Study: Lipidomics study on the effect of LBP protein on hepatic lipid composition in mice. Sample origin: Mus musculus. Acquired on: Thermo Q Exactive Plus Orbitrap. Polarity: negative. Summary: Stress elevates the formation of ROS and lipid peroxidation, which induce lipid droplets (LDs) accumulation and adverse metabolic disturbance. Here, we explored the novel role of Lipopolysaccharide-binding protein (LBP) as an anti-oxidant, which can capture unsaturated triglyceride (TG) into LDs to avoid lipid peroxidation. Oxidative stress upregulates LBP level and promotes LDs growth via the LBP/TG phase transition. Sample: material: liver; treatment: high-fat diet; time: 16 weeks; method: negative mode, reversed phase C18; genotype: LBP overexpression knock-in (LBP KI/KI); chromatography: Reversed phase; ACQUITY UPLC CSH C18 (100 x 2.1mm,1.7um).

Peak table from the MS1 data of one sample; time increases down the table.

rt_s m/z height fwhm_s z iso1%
1258 488.890 4.6e4 26 - -
1258 842.789 4.2e4 14 - -
1258 338.876 3.7e4 10 - -
1258 229.935 3.7e4 30 - -
1259 249.806 1.4e5 37 - -
1259 360.712 4.1e4 12 - -
1260 582.805 5.5e4 14 - -
1260 325.904 3.7e4 50 - -
1262 215.027 3.8e4 15 - -
1263 247.808 2.3e5 52 - -
1263 786.773 4.8e4 28 - -
1263 217.106 3.6e4 92 - -
1264 802.748 3.9e4 29 - -
1267 336.856 2.4e5 10 - -
1267 540.818 1.6e5 23 - -
1267 349.864 1.1e5 16 - -
1267 326.828 6.3e4 8 - -
1267 534.801 5.7e4 17 - -
1267 340.833 5.5e4 14 - -
1267 445.846 5.3e4 17 - -
1267 474.832 4.8e4 21 - -
1267 272.957 4.5e4 56 - -
1267 466.814 4.4e4 19 - -
1267 272.834 4.3e4 26 - -
1267 513.834 4.1e4 21 - -
1267 334.861 3.5e4 10 - -
1269 472.831 2.4e5 15 - -
1269 332.858 7.4e4 61 - -
1269 404.843 7.3e4 19 - -
1269 262.805 6.1e4 14 - -
1269 602.789 5.3e4 8 - -
1269 670.775 4.6e4 11 - -
1269 439.834 3.9e4 32 - -
1269 565.849 3.8e4 34 - -
1270 417.852 5.9e4 18 - -
1270 362.734 4.8e4 22 - -
1270 734.763 4.4e4 50 - -
1270 205.024 4.1e4 33 - -
1270 264.871 4.0e4 56 - -
1271 400.845 6.3e4 61 - -
1271 457.861 3.8e4 62 - -
1271 338.857 3.5e4 21 - -
1275 271.117 3.8e4 58 - -
1280 215.064 4.3e4 14 - -
1280 442.892 3.9e4 41 - -
1282 398.910 5.0e4 102 - -
1286 354.702 4.3e4 11 - -
1286 268.751 4.0e4 44 - -
1288 588.835 5.0e4 71 - -
1292 232.921 4.0e4 86 - -
1292 531.837 3.9e4 65 - -
1295 215.065 4.8e4 45 - -
1295 214.988 3.5e4 19 - -
1296 418.892 5.8e4 41 - -
1296 215.024 5.3e4 48 - -
1296 592.774 4.3e4 23 - -
1296 534.884 4.3e4 60 - -
1298 690.840 4.3e4 33 - -
1298 728.746 3.8e4 25 - -
1300 466.897 5.2e4 45 - -
1301 214.953 3.9e4 10 - -
1301 527.392 3.7e4 135 - -
1303 660.760 4.1e4 108 - -
1303 425.911 3.6e4 92 - -
1304 290.932 6.2e4 73 - -
1304 768.787 5.4e4 16 - -
1306 464.876 3.5e4 31 - -
1310 582.818 9.2e4 79 - -
1311 214.953 4.2e4 11 - -
1311 656.821 3.7e4 8 - -
1313 528.866 3.5e4 49 - -
1315 650.804 9.2e4 63 - -
1315 223.096 3.5e4 8 - -
1318 742.787 3.5e4 38 - -
1319 674.800 4.8e4 133 - -
1324 214.992 5.0e4 67 - -
1324 490.614 4.1e4 20 - -
1324 215.028 3.8e4 14 - -
1325 336.857 1.7e5 7 - -
1325 262.767 1.2e5 25 - -
1325 260.770 1.1e5 7 - -
1325 349.864 1.0e5 4 - -
1325 264.765 8.9e4 8 - -
1325 352.705 6.4e4 24 - -
1325 252.776 5.3e4 12 - -
1325 256.862 4.1e4 42 - -
1325 233.929 3.7e4 15 - -
1325 362.734 3.6e4 19 - -
1325 404.843 3.6e4 35 - -
1326 322.842 3.6e4 50 - -
1328 690.840 4.0e4 42 - -
1330 215.067 3.9e4 41 - -
1330 594.835 3.5e4 18 - -
1332 486.349 3.6e4 46 - -
1333 271.153 3.5e4 43 - -
1334 718.851 4.0e4 28 - -
1336 576.800 5.2e4 75 - -
1336 215.024 4.3e4 18 - -
1337 700.800 6.0e4 8 - -
1338 848.746 4.0e4 50 - -
1338 225.958 3.6e4 67 - -
1340 225.896 1.7e5 8 - -
1342 463.850 4.0e4 104 - -
1345 472.830 9.5e4 9 - -
1345 796.797 4.2e4 30 - -
1345 466.814 4.2e4 11 - -
1346 326.828 1.0e5 7 - -
1346 349.865 8.0e4 7 - -
1346 262.805 4.2e4 19 - -
1346 728.746 4.1e4 57 - -
1346 307.854 4.1e4 11 - -
1346 229.997 3.7e4 45 - -
1346 534.800 3.6e4 18 - -
1348 514.831 9.9e4 75 - -
1348 466.897 3.5e4 47 - -
1349 354.702 4.1e4 65 - -
1349 264.871 3.5e4 51 - -
1350 301.543 4.1e4 29 - -
1352 402.679 4.5e4 20 - -
1352 253.143 3.9e4 29 - -
1354 215.836 4.0e4 84 - -
1354 213.013 3.6e4 19 - -
1356 514.812 4.2e4 90 - -
1357 215.163 3.8e4 177 - -
1364 599.824 4.2e4 7 - -
1365 255.842 4.0e4 50 - -
1371 223.096 3.7e4 11 - -
1371 475.806 3.6e4 60 - -
1372 240.926 3.5e4 92 - -
1376 215.067 4.1e4 23 - -
1378 640.836 4.3e4 54 - -
1379 742.788 4.7e4 15 - -
1380 213.148 3.6e4 113 - -
1383 217.106 3.9e4 50 - -
1384 301.543 4.2e4 27 - -
1387 588.688 3.6e4 12 - -
1389 214.992 4.8e4 27 - -
1390 624.865 3.8e4 65 - -
1393 307.854 4.4e4 8 - -
1393 297.984 3.7e4 65 - -
1397 336.856 1.5e5 8 - -
1397 488.891 4.6e4 39 - -
1397 577.864 4.3e4 123 - -
1397 215.027 3.9e4 26 - -
1397 534.801 3.7e4 9 - -
1398 214.998 8.4e4 20 - -
1398 656.821 4.0e4 42 - -
1398 599.825 3.7e4 38 - -
1398 594.834 3.5e4 24 - -
1399 716.775 3.6e4 28 - -
1401 832.767 4.1e4 31 - -
1402 588.835 4.4e4 23 - -
1402 534.884 3.8e4 54 - -
1402 375.876 3.6e4 50 - -
1405 734.764 4.7e4 46 - -
1405 301.540 4.2e4 40 - -
1405 493.816 3.8e4 79 - -
1410 214.949 3.9e4 24 - -
1411 506.858 3.7e4 51 - -
1413 214.992 4.3e4 8 - -
1413 215.067 3.5e4 20 - -
1417 336.856 1.7e5 5 - -
1417 802.556 1.6e5 9 - -
1417 262.767 1.1e5 5 - -
1417 349.864 9.8e4 8 - -
1417 602.789 5.6e4 9 - -
1417 534.801 5.3e4 16 - -
1417 457.861 4.8e4 26 - -
1417 466.813 4.4e4 12 - -
1417 404.843 4.4e4 20 - -
1418 389.875 4.0e4 19 - -
1422 505.799 3.7e4 14 - -
1426 734.764 3.5e4 15 - -
